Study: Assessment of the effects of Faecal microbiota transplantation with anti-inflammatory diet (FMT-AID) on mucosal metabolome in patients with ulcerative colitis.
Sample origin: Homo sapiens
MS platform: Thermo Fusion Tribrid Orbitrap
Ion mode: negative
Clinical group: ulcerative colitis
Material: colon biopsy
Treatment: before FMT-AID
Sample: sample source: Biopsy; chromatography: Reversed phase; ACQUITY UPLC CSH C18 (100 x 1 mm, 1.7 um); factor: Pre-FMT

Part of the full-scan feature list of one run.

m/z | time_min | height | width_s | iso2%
175.078 | 6.62 | 4.9e3 | 16 | -
112.999 | 6.65 | 2.2e4 | 21 | -
450.080 | 6.65 | 1.4e4 | 67 | -
379.012 | 6.65 | 1.1e4 | 7 | -
193.952 | 6.65 | 1.1e4 | 233 | -
178.051 | 6.65 | 8.6e3 | 14 | -
199.001 | 6.65 | 8.3e3 | 73 | -
233.103 | 6.65 | 7.4e3 | 11 | -
195.066 | 6.65 | 6.4e3 | 18 | -
389.041 | 6.68 | 3.1e4 | 9 | -
661.783 | 6.68 | 2.9e4 | 9 | -
327.072 | 6.68 | 2.8e4 | 21 | -
435.134 | 6.68 | 2.3e4 | 51 | -
261.125 | 6.68 | 1.3e4 | 44 | -
406.031 | 6.68 | 1.3e4 | 9 | -
604.230 | 6.68 | 1.1e4 | 9 | -
576.864 | 6.68 | 8.7e3 | 91 | -
336.891 | 6.68 | 7.8e3 | 41 | -
327.859 | 6.68 | 7.2e3 | 55 | -
237.917 | 6.68 | 5.4e3 | 16 | -
190.888 | 6.68 | 4.9e3 | 18 | -
818.891 | 6.71 | 8.1e4 | 7 | -
91.013 | 6.71 | 4.8e4 | 23 | -
275.079 | 6.71 | 4.1e4 | 9 | -
146.923 | 6.71 | 3.7e4 | 23 | -
316.532 | 6.71 | 2.0e4 | 142 | -
150.056 | 6.71 | 1.7e4 | 43 | -
385.874 | 6.71 | 1.3e4 | 78 | -
387.225 | 6.71 | 1.3e4 | 9 | -
142.925 | 6.71 | 7.4e3 | 66 | -
336.043 | 6.71 | 7.1e3 | 18 | -
225.113 | 6.71 | 7.0e3 | 51 | -
140.012 | 6.71 | 5.9e3 | 21 | -
212.998 | 6.71 | 5.9e3 | 21 | -
262.033 | 6.74 | 3.2e4 | 39 | -
256.080 | 6.74 | 1.7e4 | 9 | -
228.960 | 6.74 | 1.6e4 | 202 | -
199.007 | 6.74 | 1.4e4 | 199 | -
169.051 | 6.74 | 1.0e4 | 115 | -
453.236 | 6.74 | 8.1e3 | 9 | -
